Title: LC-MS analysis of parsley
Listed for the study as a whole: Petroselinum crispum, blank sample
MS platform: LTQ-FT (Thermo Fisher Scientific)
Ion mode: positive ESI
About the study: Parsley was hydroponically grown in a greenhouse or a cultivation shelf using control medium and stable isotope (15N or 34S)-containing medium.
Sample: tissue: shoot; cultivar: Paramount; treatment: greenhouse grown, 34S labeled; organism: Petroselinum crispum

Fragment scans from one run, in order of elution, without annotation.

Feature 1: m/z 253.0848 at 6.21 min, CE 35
211.8706 100
235.0667 49
225.1505 15
208.1752 12
197.0966 12
150.9383 12
207.0108 11
217.1811 8
195.1584 6
191.1873 6
237.9739 6
131.0582 5
171.1457 5
199.0513 4
176.9492 3

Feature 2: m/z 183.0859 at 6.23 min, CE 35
141.8601 100
164.9530 45
146.9762 27
128.8956 5

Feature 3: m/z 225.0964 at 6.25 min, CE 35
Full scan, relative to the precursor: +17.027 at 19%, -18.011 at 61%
207.0663 100
183.9620 51
208.1463 25
189.1050 19
179.0192 14
146.9998 12
104.9768 11
197.1284 10
201.7749 7
209.0971 6
161.1359 6
123.0424 4
167.0719 4
182.2173 4
145.0014 4
163.0935 3
151.1174 3
125.0260 3

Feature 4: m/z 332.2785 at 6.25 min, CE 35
313.9933 100
290.9557 35
286.8766 23
254.1785 16
314.9662 15
287.9750 13
185.0751 12
303.9771 11
269.0529 10
296.1305 9
272.9899 8
270.2341 8
285.8297 7
309.8217 7
227.1602 7
317.0631 6
226.2162 6
212.1154 5
122.0365 4
231.9788 4
302.3125 4
272.1873 4
182.9999 3
100.9516 3

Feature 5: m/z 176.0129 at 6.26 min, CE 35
134.9108 100
158.1001 66
130.0519 43
161.1926 25
166.7990 15
131.9912 10
155.1584 9
152.9069 8
163.9911 7
145.8628 6
120.1552 6
159.1103 6
159.9237 6
116.1337 5
112.1221 5
86.9784 5
121.1259 4

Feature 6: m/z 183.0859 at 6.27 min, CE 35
141.9042 100
164.9394 46
147.0111 26
128.9298 5

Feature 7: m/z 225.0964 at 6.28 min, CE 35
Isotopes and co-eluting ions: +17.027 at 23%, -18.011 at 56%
207.0046 100
183.9607 56
189.0084 16
208.1954 14
179.0775 14
182.9871 13
197.1876 11
165.1062 10
105.0658 9
203.9997 9
146.9848 9
209.0718 6
122.8713 5
169.0967 5
151.1056 4
181.0776 4
162.9230 4
137.0327 4
211.0103 3
166.9345 3

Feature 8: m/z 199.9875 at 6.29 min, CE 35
158.8987 100
182.1336 4

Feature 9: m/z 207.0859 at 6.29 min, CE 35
189.0122 100
150.9611 91
133.0199 53
145.0347 33
128.9460 21
88.9465 20
147.0030 18
161.0806 9
178.9733 9
110.9491 6
165.0359 4
68.9025 4
107.0035 4
176.0811 4
166.0225 3

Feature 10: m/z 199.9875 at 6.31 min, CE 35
158.8832 100
182.0609 4

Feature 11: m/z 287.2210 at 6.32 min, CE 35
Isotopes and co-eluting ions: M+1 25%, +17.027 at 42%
202.8099 100
269.1696 38
240.9556 26
175.0809 18
245.9356 16
201.1367 14
242.9478 11
124.9304 11
259.1131 10
224.8790 10
199.0452 8
245.1252 8
111.0003 8
246.9758 7
222.8789 6
270.1741 5
272.8873 5
231.0592 4

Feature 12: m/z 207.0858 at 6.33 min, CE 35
151.0385 100
189.0301 96
133.0154 46
145.0424 34
128.9752 22
146.8925 21
88.9565 19
110.9691 8
161.0447 5
176.0452 4
68.9714 4
178.9603 4
177.0623 4
136.9076 3
165.0130 3

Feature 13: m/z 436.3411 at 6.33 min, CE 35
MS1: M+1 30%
392.0727 100
391.1915 22
414.3879 5
410.3410 4
378.2538 4
373.9404 3

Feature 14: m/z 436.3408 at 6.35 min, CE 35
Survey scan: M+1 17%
391.0311 100
390.1876 8
149.1169 5

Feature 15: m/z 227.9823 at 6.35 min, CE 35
186.8183 100
210.2632 4

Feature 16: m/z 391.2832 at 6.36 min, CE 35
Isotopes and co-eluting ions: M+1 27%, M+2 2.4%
148.9192 100
150.0300 48
166.9853 21
278.9064 21
279.9014 18
261.7273 11
167.8371 10
374.1996 6

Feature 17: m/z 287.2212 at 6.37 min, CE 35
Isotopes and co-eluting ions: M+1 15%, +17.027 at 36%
203.0892 100
269.1922 43
245.9722 22
224.9411 21
222.9846 15
175.0938 11
202.1452 9
160.9421 8
270.1963 8
259.0810 8
186.9370 6
254.9285 5
207.1419 4
132.9339 4
163.1093 4
210.9089 3
189.0965 3

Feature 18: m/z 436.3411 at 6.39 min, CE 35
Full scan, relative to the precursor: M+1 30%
390.9299 100

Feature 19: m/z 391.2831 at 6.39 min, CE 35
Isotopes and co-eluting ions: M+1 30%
148.9696 100
150.0541 54
280.0075 24
166.9346 22
278.9504 16
351.2493 6
374.0093 5
167.8479 3
261.2357 3

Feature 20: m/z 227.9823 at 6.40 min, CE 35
186.8053 100
210.1807 5

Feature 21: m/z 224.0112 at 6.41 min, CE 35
182.8440 100
207.0869 32
206.0022 9
208.0242 8
200.7619 7
177.9506 5

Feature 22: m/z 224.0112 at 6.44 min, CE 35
182.9042 100
207.0845 31
208.0615 9
205.9243 8
200.8607 7
177.9270 4
165.0769 3

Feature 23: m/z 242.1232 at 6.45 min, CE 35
200.9622 100
224.0755 66
182.0707 25
214.0150 17
164.1633 16
152.1260 15
225.0220 15
138.0006 8
223.2435 7
197.1303 7
178.1443 6
206.0797 6
161.9571 6
172.0470 5
195.9229 4
97.0249 4
155.0505 4
198.2305 4
146.0156 3
124.1498 3
176.1811 3

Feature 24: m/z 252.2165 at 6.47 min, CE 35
207.0655 100
234.0900 23
211.0044 22
224.1119 8
151.0230 7
235.0171 6
192.0094 6
174.0598 4

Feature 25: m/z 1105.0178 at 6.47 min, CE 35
858.8793 100
1059.2957 48

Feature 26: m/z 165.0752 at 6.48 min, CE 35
146.9481 100
129.0379 25
111.0241 6
123.0188 4
137.0374 4
98.9554 3

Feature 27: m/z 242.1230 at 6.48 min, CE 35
201.0046 100
224.0835 51
225.2505 34
200.2435 34
182.0073 30
214.0820 20
183.0716 17
163.8197 10
96.9304 9
145.8972 8
197.0807 8
223.2613 8
185.1178 7
207.0307 7
195.8026 5
92.9596 3
152.9647 3
128.0815 3

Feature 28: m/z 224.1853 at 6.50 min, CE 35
182.9813 100
207.0356 67
206.0704 13
208.1219 11
200.9921 6
195.9879 5
164.0373 4
178.0711 3

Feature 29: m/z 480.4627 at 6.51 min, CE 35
463.0254 100
256.3221 45
434.2669 37
166.1522 32
438.6964 32
375.1882 27
361.8823 27
364.8782 27
386.9815 23
334.8556 18
421.2223 18
383.6820 14

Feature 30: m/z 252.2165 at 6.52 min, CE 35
207.1693 100
210.9530 25
233.9305 24
150.9855 9
235.0393 6
205.8551 5
210.1318 5
228.8571 4

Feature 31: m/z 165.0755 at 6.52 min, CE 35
146.9067 100
128.9648 23
68.9480 19
110.9662 4
122.8851 3

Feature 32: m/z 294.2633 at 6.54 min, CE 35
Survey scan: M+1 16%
249.1054 100
276.0564 7
252.8558 5

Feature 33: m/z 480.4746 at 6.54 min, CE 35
420.6764 100
400.9990 92
435.1218 82
448.6979 81
462.0116 81
443.7693 69
444.3849 62
456.3874 58
460.4460 54
466.7229 51
463.3987 43
425.8108 39
394.7286 24

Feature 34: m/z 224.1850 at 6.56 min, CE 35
182.9465 100
207.1388 68
206.0131 7
208.0752 6
200.7914 6

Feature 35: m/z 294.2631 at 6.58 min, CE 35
249.0870 100

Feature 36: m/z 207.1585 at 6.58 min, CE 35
150.9905 100
189.0294 79
132.9759 42
145.0954 32
88.9571 18
128.8440 16
146.9164 14
161.0172 7
110.9964 5
68.9697 4
137.1413 3

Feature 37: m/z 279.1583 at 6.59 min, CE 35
205.0182 100
261.0687 56
149.0133 47
167.0625 16
233.1196 13
237.9952 10
259.0081 9
223.1536 7
201.0024 6
137.0524 6
95.0122 5
243.1615 5
195.0249 5
147.1087 5
173.1578 4
235.0235 4
219.2013 4
266.8522 3
135.0849 3

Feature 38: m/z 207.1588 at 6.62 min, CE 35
151.0824 100
189.0874 91
133.0408 57
145.1539 30
88.9721 25
128.9399 17
146.9402 14
179.0867 6
160.9291 5
176.1209 4

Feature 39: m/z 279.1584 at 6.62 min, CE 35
204.8964 100
149.0716 35
261.0726 34
166.9408 18
237.9808 10
204.1318 7
243.1816 6
232.9633 6
195.1339 5
220.0976 5
179.1407 5
223.1370 5
136.9487 4
108.9499 4
134.9594 4
214.9276 4
221.1341 3

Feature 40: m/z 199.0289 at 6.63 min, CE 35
83.0205 100
96.9287 95
157.9152 75
68.9581 62
111.0504 61
107.0403 56
81.0136 52
121.0305 51
95.0694 48
181.1429 44
99.9992 44
114.0237 36
92.9957 36
124.8903 23
71.9609 22
66.9653 21
128.0294 21
163.0719 21
86.0833 20
78.9982 20
156.1525 19
95.9588 14
134.9398 14
71.0374 14
98.0046 14
153.1171 11
141.9744 11
139.0780 10

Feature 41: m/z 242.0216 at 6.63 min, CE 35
201.0870 100
224.0125 68
214.0492 59
182.0450 57
196.1485 35
223.0831 27
198.0405 21
183.0695 18
196.9800 15
168.9544 12
225.0517 12
199.1628 11
160.0453 8
158.0772 8
166.9300 8
185.0052 8
152.1984 6
144.1599 6
178.0684 6
184.2011 6
179.9109 5
163.9806 5
163.1703 5
83.0201 5
158.8655 4
156.0479 3
162.1492 3
154.1186 3

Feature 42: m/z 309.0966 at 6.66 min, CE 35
126.9873 100
290.9146 36
164.9678 31
262.9841 28
147.0724 21
244.7949 20
272.9733 18
268.0483 16
243.1239 15
144.9320 13
174.8742 12
227.0793 10
199.0735 10
231.0486 9
171.0329 7
202.9652 7
117.0361 7
250.0184 6
281.0811 5
169.0798 5
221.2056 5
157.1317 5
292.9041 4
214.9508 4
225.0937 4
251.0567 4
261.0943 4
135.1485 4

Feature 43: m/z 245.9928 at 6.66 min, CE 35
204.9619 100
228.2397 37
227.0676 31
200.1093 23
204.2125 21
229.1686 17
218.2035 15
202.9140 13
199.2340 12
186.0996 11
172.1168 9
202.1006 9
222.8221 6
189.0374 6
153.0773 5
126.0046 5
209.8905 5
138.1444 4
146.0238 4
163.1502 4
172.9370 4
126.9189 4
155.8878 3
184.9480 3
161.0105 3
190.0923 3
97.1303 3
122.0849 3

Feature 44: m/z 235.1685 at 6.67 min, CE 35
179.0309 100
193.8736 71
217.0829 34
188.9811 21
207.1727 8
122.9941 6
190.9835 6
154.9369 5
211.8813 4
175.0503 3

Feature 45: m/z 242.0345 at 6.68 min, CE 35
201.0231 100
182.0409 64
224.0822 60
223.1160 46
200.1251 38
163.9365 19
225.0938 17
214.0775 15
196.0917 14
145.8371 13
211.9055 13
145.0544 12
149.0941 12
183.0206 9
197.0962 9
153.0028 9
109.1003 7
161.0209 7
219.0783 7
107.9954 6
150.0441 6
71.9333 5
205.1763 5
135.0161 5
161.9093 5
106.9807 5
148.1088 5
129.1029 4

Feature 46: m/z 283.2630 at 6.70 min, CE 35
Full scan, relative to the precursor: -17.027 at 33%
265.1413 100
237.0544 65
247.2535 30
132.9950 21
134.9476 17
177.0188 15
241.8210 15
109.0405 11
240.9927 9
95.0045 8
213.1851 8
255.0807 8
163.0815 7
88.9371 7
227.1863 6
111.1357 5
267.0464 4
151.0834 4
238.1197 4
223.1246 4
194.8058 4
184.9043 4
107.0497 4
240.0255 3
97.0677 3
183.1052 3
126.9019 3
137.1040 3

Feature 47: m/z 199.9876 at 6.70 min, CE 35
160.0025 100
183.0327 17
154.8994 12
159.0411 6
128.9518 6

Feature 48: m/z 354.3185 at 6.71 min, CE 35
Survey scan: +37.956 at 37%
313.1392 100
331.0623 29
326.3163 24
295.0669 9
335.9667 5
258.0283 5
328.2201 5
309.1209 4
175.0884 4
318.3068 4
337.0606 3

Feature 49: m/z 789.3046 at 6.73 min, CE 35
742.1492 100
779.6062 42
727.5031 34
691.9321 27
771.1746 12

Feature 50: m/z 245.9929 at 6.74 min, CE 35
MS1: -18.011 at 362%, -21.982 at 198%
204.9844 100
227.0420 51
228.1067 43
228.9127 29
199.9601 16
202.9947 13
218.0948 10
201.0766 8
94.9548 7
201.9840 7
183.0271 6
178.1251 5
163.1387 5
110.1497 5
170.0680 5
172.1943 4
83.9162 4
189.9335 3
97.9969 3
210.2544 3

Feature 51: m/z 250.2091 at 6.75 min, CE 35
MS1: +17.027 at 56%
208.7851 100
174.1553 92
232.0978 72
204.0759 44
173.1485 43
115.9688 27
136.0677 22
232.9578 22
180.1452 21
115.0510 16
226.8522 10
118.1140 8
204.9862 7
207.0714 6
220.2536 6
222.1092 6
192.1220 5
235.2437 5
153.8622 4
196.0169 4
117.0154 3
191.1864 3
